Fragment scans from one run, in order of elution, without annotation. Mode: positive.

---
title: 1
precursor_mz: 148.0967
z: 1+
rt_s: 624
Mz: [148.097,104.070,102.091,59.073,58.065]
ab: [999,165,51,31,691]

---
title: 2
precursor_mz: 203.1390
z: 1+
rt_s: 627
Mz: [203.138,129.139,126.092,112.112,100.075,98.060,84.081,72.044,58.066]
ab: [411,52,109,51,999,65,56,91,75]

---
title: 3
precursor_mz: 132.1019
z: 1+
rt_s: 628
Mz: [132.102,114.091,87.044,86.096,69.033]
ab: [578,258,999,152,112]

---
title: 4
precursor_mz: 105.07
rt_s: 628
Mz: [59.069,58.066]
ab: [999,304]

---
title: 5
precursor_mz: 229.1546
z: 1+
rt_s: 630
Mz: [229.153,142.087,132.065,114.055,96.081,70.065,60.081,58.065]
ab: [774,226,59,40,73,999,50,88]

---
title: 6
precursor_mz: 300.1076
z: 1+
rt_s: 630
Mz: [300.108,241.036,144.101,139.003,95.013,85.029,84.081,60.081,57.034]
ab: [432,61,47,134,48,999,56,77,52]

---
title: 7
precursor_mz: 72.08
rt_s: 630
Mz: [72.081,57.058,56.050,55.055]
ab: [999,154,12,265]

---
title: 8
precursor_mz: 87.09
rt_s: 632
Mz: [87.092,70.065,53.039]
ab: [133,999,134]

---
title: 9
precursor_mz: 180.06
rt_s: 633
Mz: [180.061,165.037,128.070,105.033,100.039,68.050,56.965]
ab: [999,364,926,126,106,39,282]

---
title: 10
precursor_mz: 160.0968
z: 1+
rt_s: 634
Mz: [160.097,114.091,102.055,100.075,88.076,82.065,70.065,58.065]
ab: [999,30,15,9,211,9,48,121]

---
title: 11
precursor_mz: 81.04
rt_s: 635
Mz: [54.034,53.998]
ab: [999,257]

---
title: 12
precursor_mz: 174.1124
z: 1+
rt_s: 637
Mz: [174.112,128.107,115.050,114.091,114.055,102.091,102.055,98.096,90.055,85.064,85.029,82.065,72.081,71.073,70.065,60.081,59.049,58.065,56.050]
ab: [999,8,28,21,7,107,21,53,25,7,7,7,44,8,32,7,10,154,6]

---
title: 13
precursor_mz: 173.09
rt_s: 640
Mz: [173.092,125.090,116.071,70.065]
ab: [237,47,610,999]

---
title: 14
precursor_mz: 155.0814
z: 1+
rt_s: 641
Mz: [155.082,137.071,114.066,111.092,110.084,109.076,109.040,95.060,81.045,68.050]
ab: [999,53,103,48,351,466,130,73,72,92]

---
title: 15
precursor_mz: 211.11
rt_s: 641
Mz: [170.093,166.083,98.984]
ab: [117,999,203]

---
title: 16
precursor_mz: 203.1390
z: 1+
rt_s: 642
Mz: [203.138,185.130,126.092,100.076,98.060,72.045,58.065]
ab: [453,50,117,999,64,71,54]

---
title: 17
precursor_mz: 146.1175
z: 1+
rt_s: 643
Mz: [146.117,100.076,82.065,67.042,60.081]
ab: [555,999,684,52,242]

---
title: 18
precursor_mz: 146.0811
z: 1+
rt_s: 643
Mz: [146.080,100.076,82.065,67.041,60.081,58.065]
ab: [465,999,705,43,283,40]

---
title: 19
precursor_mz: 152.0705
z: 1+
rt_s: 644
Mz: [152.071,134.059,109.076,107.073,106.065,92.050,88.039,80.049,73.028,65.039]
ab: [999,66,71,428,52,50,164,190,52,18]

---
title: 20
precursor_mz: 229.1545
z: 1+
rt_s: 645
Mz: [229.153,142.086,132.065,96.081,70.065,60.081,58.065]
ab: [936,267,41,69,999,56,97]

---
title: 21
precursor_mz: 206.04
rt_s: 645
Mz: [206.044,178.050,160.043,148.051,132.045,114.037,104.049]
ab: [755,999,107,56,912,58,105]

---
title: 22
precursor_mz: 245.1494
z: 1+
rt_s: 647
Mz: [245.149,140.071,114.055,100.076,70.065,60.081,59.073,58.065]
ab: [999,31,80,89,586,87,31,168]

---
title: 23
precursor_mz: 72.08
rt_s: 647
Mz: [72.081,57.057,56.050,55.055,53.039]
ab: [999,210,45,455,25]

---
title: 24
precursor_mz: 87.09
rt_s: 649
Mz: [87.092,70.065,58.065,53.039]
ab: [158,999,58,131]

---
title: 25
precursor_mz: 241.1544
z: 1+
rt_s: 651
Mz: [241.153,197.129,196.096,168.101,134.096,128.107,84.081,70.065,58.065]
ab: [999,21,68,21,47,29,162,67,312]

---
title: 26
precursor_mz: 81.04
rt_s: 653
Mz: [54.034,53.998]
ab: [999,351]

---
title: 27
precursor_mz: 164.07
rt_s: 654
Mz: [147.048,119.017,101.006,87.044,73.011,69.033,61.011]
ab: [999,328,74,238,129,48,639]

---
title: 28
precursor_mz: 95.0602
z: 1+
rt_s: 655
Mz: [95.060,68.050,54.034,53.998]
ab: [911,162,568,999]

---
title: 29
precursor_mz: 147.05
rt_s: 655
Mz: [123.965,119.016,87.044,64.927,61.011]
ab: [880,48,77,999,197]

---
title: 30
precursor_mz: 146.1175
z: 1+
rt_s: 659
Mz: [146.117,87.044,62.929,60.081]
ab: [906,999,43,449]

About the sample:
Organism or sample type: Homo sapiens
Acquired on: Q Exactive
Clinical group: resistant hypertension patients
Extract: chloroform/methanol/water (1:3:1)
Method: pHILIC, Q Exactive, positive mode MS/MS
Smoking: NonSmoker
Material: urine
Title: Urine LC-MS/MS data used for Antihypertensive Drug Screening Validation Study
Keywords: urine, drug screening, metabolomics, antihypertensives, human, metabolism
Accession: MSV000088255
